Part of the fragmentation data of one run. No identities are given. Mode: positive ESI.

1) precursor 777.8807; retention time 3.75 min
> 30 % at m/z 133.0593,227.0654,245.0758,316.1132,387.1490.
10–30 % at m/z 129.0996,143.1150,157.0603,159.0757,171.0770,187.0694,187.1061,189.0870,199.0747,215.1016,217.0794,228.0695,244.0903,258.1098,286.1047,288.1208,317.1160,369.1397.
≤ 10 % at m/z 102.0534,112.0378,171.1147,213.0857,229.1151,259.0933,270.1103,286.1416,289.1220,298.1422,304.1124,388.1518,405.1622.

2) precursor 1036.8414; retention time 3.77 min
> 30 % at m/z 120.0761,201.1237,227.0663,245.0739,258.1077,288.1176,316.1127,317.1189,387.1516,388.1568,486.2124,622.0276.
10–30 % at m/z 129.1043,159.0905,187.0709,201.0839,276.1197,304.1185,318.1101,325.1808,361.2458,369.1577,413.2693,414.2719,458.7296,530.9825,555.1819,632.8111,777.3609,791.4854,830.4583,845.5989,888.2018,938.8148,1029.4980,1036.8514.

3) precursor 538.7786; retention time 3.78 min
> 30 % at m/z 129.1021,226.1182.
10–30 % at m/z 102.0521,130.0523,130.0849,130.1037,184.1054,197.1308,201.0855,209.0925,213.0847,215.1359,222.1198,227.1098,240.1326,243.1331,244.1296,258.1461,260.1959,355.1606.
≤ 10 % at m/z 104.0519,110.0796,136.0751,153.1002,185.0965,216.1362,242.1856,276.1649,314.1566,341.1863,344.2266,359.1529,391.1915,457.3074,484.2279,497.2943.

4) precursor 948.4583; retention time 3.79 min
> 30 % at m/z 227.0653,316.1128,387.1491.
10–30 % at m/z 245.0757,288.1173,301.1505,317.1177,388.1487,486.2180,948.4621.
≤ 10 % at m/z 129.1003,133.0597,143.1177,169.0972,171.1089,187.0694,189.0827,217.0788,226.1187,228.0672,240.1301,244.1252,246.0805,258.1082,268.0990,289.1218,302.1486,318.1207,372.1840,373.1419,615.2591,701.3397,853.4402,944.4195,944.9839.

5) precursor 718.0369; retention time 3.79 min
> 30 % at m/z 129.1008,209.0883,226.1187,240.1329.
10–30 % at m/z 101.1095,102.0516,130.0853,137.0799,156.0805,185.0557,199.1126,203.0996,259.1442,284.1283,318.1113,355.1646,369.1948,415.1492,424.7623,457.2161,475.3195,534.3448,544.1870,578.7181,585.2433,593.2818,593.4078,606.9620,615.2568,622.8478,635.3018,678.5106,680.0249,700.7059,715.3322,718.0283.

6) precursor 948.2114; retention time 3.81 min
> 30 % at m/z 227.0651,316.1138,387.1501.
10–30 % at m/z 245.0753,258.1099,288.1167,301.1511,317.1153,388.1529,948.2164.
≤ 10 % at m/z 129.1003,133.0599,141.1025,143.1164,159.0751,169.0961,187.0707,189.0880,215.1022,217.0834,228.0709,268.0894,286.1021,289.1232,298.1024,304.1101,355.1264,369.1410,372.1847,486.2163,502.1750,601.2459,814.3829,815.3818,928.9564,943.4341.

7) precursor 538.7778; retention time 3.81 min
> 30 % at m/z 129.1012.
10–30 % at m/z 102.0560,104.0538,110.0687,120.0774,139.0848,155.0809,180.1096,197.1274,198.1193,199.1075,204.0850,213.0888,215.1370,226.1170,230.0739,230.1146,240.1328,244.1313,297.1620,313.1545,391.2051,415.1645,426.2155,438.2183,472.2162,507.2284.
≤ 10 % at m/z 138.0596,171.1142,201.0845,216.1365,331.1718,344.1270,355.1658,392.2432,475.3228.

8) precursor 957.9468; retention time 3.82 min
> 30 % at m/z 227.0652,288.1178,316.1154,387.1454.
10–30 % at m/z 133.0604,136.0728,143.0743,215.1050,244.1293,245.0782,258.1111,286.1309,289.1186,298.1015,302.1517,306.2986,317.1140,337.1631,388.1521,486.2226,624.2095,674.9778,745.3205,753.1486,760.6498,805.0988,861.1625,873.5474,943.3878,953.4395,954.2032,954.6778,955.1352,955.4626,955.8168,957.9360.

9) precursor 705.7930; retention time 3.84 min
> 30 % at m/z 129.1014,244.1300.
10–30 % at m/z 102.0550,120.0795,130.1083,199.1070,207.1114,213.0859,215.1413,226.1174,230.1514,240.1325,315.1651,341.1813,359.1851,443.2432,456.2300,530.1943,569.2567,570.2551.
≤ 10 % at m/z 104.0519,129.0637,157.1306,185.0909,198.0872,217.0926,225.1275,230.1118,323.1688,327.1613,391.1927,401.1477,591.3097,592.3201,602.3024,624.2750.

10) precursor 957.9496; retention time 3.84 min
> 30 % at m/z 316.1136,387.1478.
10–30 % at m/z 129.1016,159.0729,213.0927,227.0653,245.0750,298.1440,317.1208,318.2237,481.4990,488.2302,520.1860,530.1804,548.8880,578.9619,596.5146,696.6605,716.1468,716.8021,726.0712,767.4822,812.3743,835.4440,848.8777,851.8376,860.8705,872.4062,882.4151,896.9423,941.7319,948.2169,952.9601,954.2001,956.4468,957.9398.

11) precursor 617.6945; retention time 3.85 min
> 30 % at m/z 129.1004,477.9879,540.0045,558.0165.
10–30 % at m/z 102.0544,120.0787,131.9557,140.0702,159.0732,185.0866,187.0725,203.1034,207.1103,215.1405,224.1825,226.1160,230.1525,240.1319,244.1301,258.1116,289.9417,331.9544,341.1801,393.9717,413.9807,415.9670,455.9843,475.9976,569.2548.
≤ 10 % at m/z 114.0533,147.1137,157.1330,213.0872,354.9515,456.2461,457.2172.

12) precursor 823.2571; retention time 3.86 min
> 30 % at m/z 129.1015,226.1173.
10–30 % at m/z 102.0536,120.0794,130.1058,213.0866,244.1275,379.1655,530.1832,644.2770,719.3967.
≤ 10 % at m/z 187.1457,199.1050,209.0898,217.0798,219.0820,230.1147,230.1474,240.1293,258.1056,327.2030,357.1695,359.1931,360.1890,387.1941,456.2384,457.2723,470.2213,531.2465,569.2567,592.3109,592.6401,593.3044,643.2931,758.3171,786.8958.

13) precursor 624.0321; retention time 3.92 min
> 30 % at m/z 622.0288.
10–30 % at m/z 540.0054.
≤ 10 % at m/z 393.9704,455.9873,475.9941,477.9892,558.0157,624.0311.

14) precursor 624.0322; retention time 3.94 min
> 30 % at m/z 622.0284.
10–30 % at m/z 540.0047.
≤ 10 % at m/z 351.9599,393.9707,415.9724,455.9874,475.9944,477.9891,558.0156,624.0318.

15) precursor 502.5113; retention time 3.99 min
> 30 % at m/z 129.1016,226.1170.
10–30 % at m/z 103.0540,130.0822,130.1072,138.1047,147.1137,155.0784,157.0996,173.1290,185.1291,192.1169,207.1120,209.0876,213.0863,225.0858,227.1145,244.1302,260.1909,270.1790,285.2285,293.7137,297.1617,315.1692,328.2636,341.1826,341.2259,344.1265,350.1385,369.1756,388.2922,403.1973,421.1726,424.8812,425.2557,497.2821.

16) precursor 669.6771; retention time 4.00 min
> 30 % at m/z 622.0266.
10–30 % at m/z 129.1026,155.0791,159.0905,623.0298,624.0247.
≤ 10 % at m/z 124.0863,136.0774,143.0790,156.0893,179.0481,214.1107,215.1546,244.1342,260.1720,302.0674,314.1564,325.1987,327.1684,388.2894,393.1699,397.1792,434.7588,441.1869,455.9971,489.2068,489.2993,515.2444,540.0061,557.2752,569.4719,601.8343,602.0319,611.9930,625.8364,667.8835.

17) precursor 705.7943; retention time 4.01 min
> 30 % at m/z 129.1011,187.0731.
10–30 % at m/z 101.0695,114.0530,120.0788,168.0972,185.0925,187.1467,200.1441,207.1095,209.0906,216.0954,226.1160,230.1480,231.1065,240.1308,244.1289,258.1418,304.1053,315.1655,327.1975,354.1757,357.1721,359.1620,403.2173,439.2703,456.2052,500.7276,530.1846,531.1913,569.2554,570.2539,584.2759,644.0155,650.3314,681.3091.

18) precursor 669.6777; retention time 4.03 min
> 30 % at m/z 622.0250,623.0360.
10–30 % at m/z 110.0712,129.0991,130.1003,137.0030,233.0442,247.0613,251.9346,272.0013,289.9548,302.1020,308.6647,328.1771,331.2271,381.1405,397.1419,406.3726,408.8276,456.2011,464.7466,468.4265,469.2582,477.6853,479.5357,495.3579,505.2357,511.2793,540.0020,565.2765,587.2763,599.9024,605.2617,655.9177,664.3702.
≤ 10 % at m/z 249.1112.

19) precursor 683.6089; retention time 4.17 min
> 30 % at m/z 622.0231,623.0232.
10–30 % at m/z 102.0549,120.0848,129.1058,131.0223,137.0729,159.1095,169.0042,169.0882,172.1598,234.0943,238.0665,241.0873,282.1347,351.1610,371.0558,374.6566,387.1712,390.9909,410.1286,421.2913,448.7042,449.2018,477.9814,486.2579,526.6670,528.2942,564.3233,564.6571,568.9926,617.2480,636.9434,658.3295,663.8115,683.6057.

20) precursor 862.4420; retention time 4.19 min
> 30 % at m/z 129.0980,862.4403.
10–30 % at m/z 110.0684,120.0831,186.1015,226.1304,241.0800,269.1500,284.1104,287.1487,362.1808,407.1836,409.1618,454.6935,469.2756,496.3375,504.2745,545.2619,548.2914,582.3146,588.4877,594.7079,600.3512,616.8278,622.0244,659.2761,677.3085,697.5540,701.3542,733.1243,747.2833,763.3364,779.3378,842.4713,843.1298,859.8725.

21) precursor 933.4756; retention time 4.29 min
> 30 % at m/z 933.4785.
10–30 % at m/z 175.1219,358.1806.
≤ 10 % at m/z 143.1149,201.1192,205.0758,235.0955,246.0912,315.1301,330.1830,394.1693,492.0506,523.5978,548.9257,549.2593,560.1169,577.2256,602.2889,615.3233,618.3909,630.2812,646.3221,671.9019,703.5858,725.4283,730.3950,747.9747,766.0499,811.1642,811.4080,821.7443,824.4650,834.4267,871.1617,872.0074,893.6438.

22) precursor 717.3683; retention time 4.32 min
> 30 % at m/z 129.1005,171.1490,199.1428.
10–30 % at m/z 102.0765,110.0724,159.1153,171.0752,185.1243,192.1088,200.1126,201.1218,205.1173,226.1557,227.0797,227.0979,245.1318,286.1025,304.1104,332.1190,333.0372,334.1559,339.2050,403.1859,405.2303,461.1713,473.7572,483.2188,541.6617,573.2647,582.7182,588.2320,590.5754,636.3198,637.8328,698.3429,706.7619.

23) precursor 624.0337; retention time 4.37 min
> 30 % at m/z 622.0286.
10–30 % at m/z 540.0048.
≤ 10 % at m/z 393.9702,413.9751,415.9720,455.9877,475.9928,477.9892,558.0164,624.0343.

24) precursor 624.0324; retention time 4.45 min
> 30 % at m/z 622.0288.
10–30 % at m/z 540.0044.
≤ 10 % at m/z 393.9717,413.9772,455.9855,475.9932,477.9886,558.0145,624.0351.

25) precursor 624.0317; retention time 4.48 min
> 30 % at m/z 622.0288.
10–30 % at m/z 540.0059.
≤ 10 % at m/z 393.9696,413.9764,475.9934,477.9880,558.0165,624.0302.

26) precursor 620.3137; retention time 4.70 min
> 30 % at m/z 477.9873,540.0042.
10–30 % at m/z 331.9532,393.9698,413.9762,415.9707,455.9871,475.9936,558.0161.
≤ 10 % at m/z 206.9708,247.9316,254.9294,267.9415,269.9350,270.0007,287.9499,289.9451,290.9280,291.9364,292.9240,309.9499,311.9493,333.9507,351.9619,352.9496,353.9557,354.9395,373.9641,391.9809,395.9643,414.9712,416.9606,457.9816,478.9821,541.0098,559.0190.

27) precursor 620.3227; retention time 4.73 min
> 30 % at m/z 477.9875,540.0048,558.0153.
10–30 % at m/z 331.9538,393.9682,413.9748,415.9724,455.9848,475.9928,541.0053.
≤ 10 % at m/z 125.9908,204.9738,267.9384,269.9348,287.9466,289.9440,290.9250,291.9390,309.9520,311.9470,329.9561,333.9515,349.9617,351.9585,352.9467,353.9569,354.9367,373.9757,391.9738,395.9638,416.9557,457.9835,476.9836,478.9877,494.0052,602.0200.

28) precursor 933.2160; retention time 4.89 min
> 30 % at m/z 110.0702,129.1012,130.0523,186.0862,186.1239,197.1289,240.1370,273.1194,732.1138,781.1605.
10–30 % at m/z 141.1013,145.0599,169.0615,203.1011,213.0818,215.1384,226.1632,231.0964,342.1902,351.1869,356.1873,358.1729,359.1845,485.2289,537.2885,550.2928,650.3483,656.3688,706.8901,707.1252,731.3603,731.8693,741.3778,756.3882,781.3889,823.4267.

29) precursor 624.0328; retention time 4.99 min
> 30 % at m/z 622.0291.
10–30 % at m/z 540.0050.
≤ 10 % at m/z 393.9709,415.9727,455.9894,475.9932,477.9877,541.0083,558.0146,624.0336.

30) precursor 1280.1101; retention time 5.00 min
> 30 % at m/z 129.1007,159.0901,201.0844,229.1528,254.1122,274.1028,387.1485,388.1530,573.2225,630.2500,954.4777,1280.1069.
10–30 % at m/z 136.0755,183.0752,183.1492,244.1298,272.1234,275.1082,282.1784,329.2100,357.2411,413.2061,545.2339,546.2324,574.2330,612.2297,631.2548,644.3953,793.3103,794.3123,850.3461,954.1289,954.8303,955.5033,1027.0309,1275.3446.

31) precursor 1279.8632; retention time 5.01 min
> 30 % at m/z 159.0913,229.1538,254.1106,272.1236,274.1033,387.1500,388.1480,573.2305,630.2476.
10–30 % at m/z 129.1014,136.0748,183.0743,183.1489,201.0868,216.1342,275.1055,282.1840,357.2503,369.1448,389.1547,453.2495,513.1871,545.2357,546.2377,574.2286,631.2527,653.2608,793.3210,954.1511,954.5121,954.8099,954.8442,955.1444,1008.8652,1127.9844,1279.8479.

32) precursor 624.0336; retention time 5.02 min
> 30 % at m/z 622.0287.
10–30 % at m/z 540.0054.
≤ 10 % at m/z 393.9709,413.9754,455.9888,475.9922,477.9884,558.0153,624.0298.

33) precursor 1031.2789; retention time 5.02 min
> 30 % at m/z 129.1006,229.1546,254.1095,274.1066,387.1485.
10–30 % at m/z 136.0715,183.1476,201.0894,211.1434,216.1279,230.1590,244.1286,269.0847,282.1447,302.1034,326.1771,327.1731,357.2491,369.1406,411.2508,416.2597,427.1806,429.1503,507.2420,656.0130,656.3475,685.3740,741.4248,755.9424,868.9422,983.0334,983.5340,984.0145,1028.0703,1028.5642,1028.7366.

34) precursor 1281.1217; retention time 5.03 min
> 30 % at m/z 129.1031,159.0896,201.0865,229.1537,272.1230,274.1013,369.1378,387.1482,573.2305,630.2478,1279.5675.
10–30 % at m/z 183.1501,242.1819,254.1153,261.1227,275.1077,352.1313,357.2459,388.1453,464.2722,574.2286,631.2493,793.3309,820.4304,851.3255,878.7885,954.1520,954.7916,990.9203,1008.8790,1046.9360,1047.4507,1148.1154,1269.0792,1276.1215,1279.3668.

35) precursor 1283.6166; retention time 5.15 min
> 30 % at m/z 129.1030,136.0755,159.0905,201.0888,243.1694,272.1237,274.1018,387.1496,573.2300,630.2455,1283.6071.
10–30 % at m/z 160.0955,216.1321,226.1202,244.1676,254.1141,256.0972,326.1688,371.2635,437.1570,460.1753,517.1918,545.2261,574.2283,582.2385,631.2437,668.3400,793.3038,850.3199,959.1532,959.4954,990.9158,1047.4401,1152.6486,1219.8999,1253.3596.

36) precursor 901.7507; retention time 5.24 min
> 30 % at m/z 101.0675,120.0811,129.1014,258.1059,329.1448.
10–30 % at m/z 102.0527,110.0723,129.0634,136.0744,147.0710,159.0930,200.1013,201.1255,226.1159,231.1001,233.1650,240.0960,245.0759,245.1277,257.1907,259.1057,261.1532,373.1793,383.1888,431.7142,475.2358,480.2834,542.3225,669.5775,678.3913,692.3819,713.3562,775.4335,806.4316,890.6948,891.7827.

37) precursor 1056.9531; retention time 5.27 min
> 30 % at m/z 129.1016,149.0734,187.1442,215.1368,216.1388,229.1179,260.1064,373.1837,401.1707,624.3453.
10–30 % at m/z 232.1099,261.1077,261.1639,300.1154,326.1672,329.1261,344.1740,492.2628,503.2275,520.2621,525.9774,571.3614,572.2933,674.8827,717.9302,731.9395,732.3537,740.3898,772.4517,875.5377,891.1013,944.5244,976.7529,1001.0578,1017.0483,1032.6016.

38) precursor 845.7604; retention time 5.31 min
> 30 % at m/z 129.1010,136.0751,187.1436,260.1064,373.1892,401.1639.
10–30 % at m/z 104.0539,110.0692,120.0808,149.0731,157.0945,175.1180,185.0937,186.1210,197.1268,201.1242,215.1370,229.1154,232.1118,243.0782,243.1339,244.0889,282.1048,286.0985,300.1179,304.1136,311.1457,496.2486,520.2567,604.3892,669.4027,732.9539,733.4535,796.9781,797.4866,797.9730.

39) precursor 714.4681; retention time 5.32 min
> 30 % at m/z 129.1015,136.0742,215.1369,260.1041,373.1913.
10–30 % at m/z 102.0559,104.0506,110.0704,120.0810,129.0649,149.0744,155.0784,183.1121,185.0918,186.1251,187.1428,197.1270,201.1221,203.0653,209.0925,214.1554,240.1313,244.0900,251.1516,261.1619,286.1028,300.1190,312.1572,343.1585,372.1842,401.1680,510.8174,542.3177,570.3325,602.3452,661.4148.

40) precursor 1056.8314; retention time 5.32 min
> 30 % at m/z 129.1023,187.1445,215.1395,229.1171,260.1045,373.1917.
10–30 % at m/z 120.0782,126.0540,149.0748,157.0952,183.1056,201.1249,229.1784,243.1317,259.0948,262.1124,314.1454,398.2146,486.2498,644.3638,665.8617,672.3809,713.3860,718.9163,731.4319,731.9319,781.8629,781.9248,826.4551,836.4381,953.5353,985.0326,1001.5292,1017.0701,1017.5666,1036.0525.

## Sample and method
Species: Mus musculus
Mass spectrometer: maXis
Study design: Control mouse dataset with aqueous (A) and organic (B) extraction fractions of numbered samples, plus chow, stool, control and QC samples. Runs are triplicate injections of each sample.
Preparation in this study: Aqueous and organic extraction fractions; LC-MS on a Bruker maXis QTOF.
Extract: aqueous
Dataset: Mouse dataset
Tags: Mouse
Accession: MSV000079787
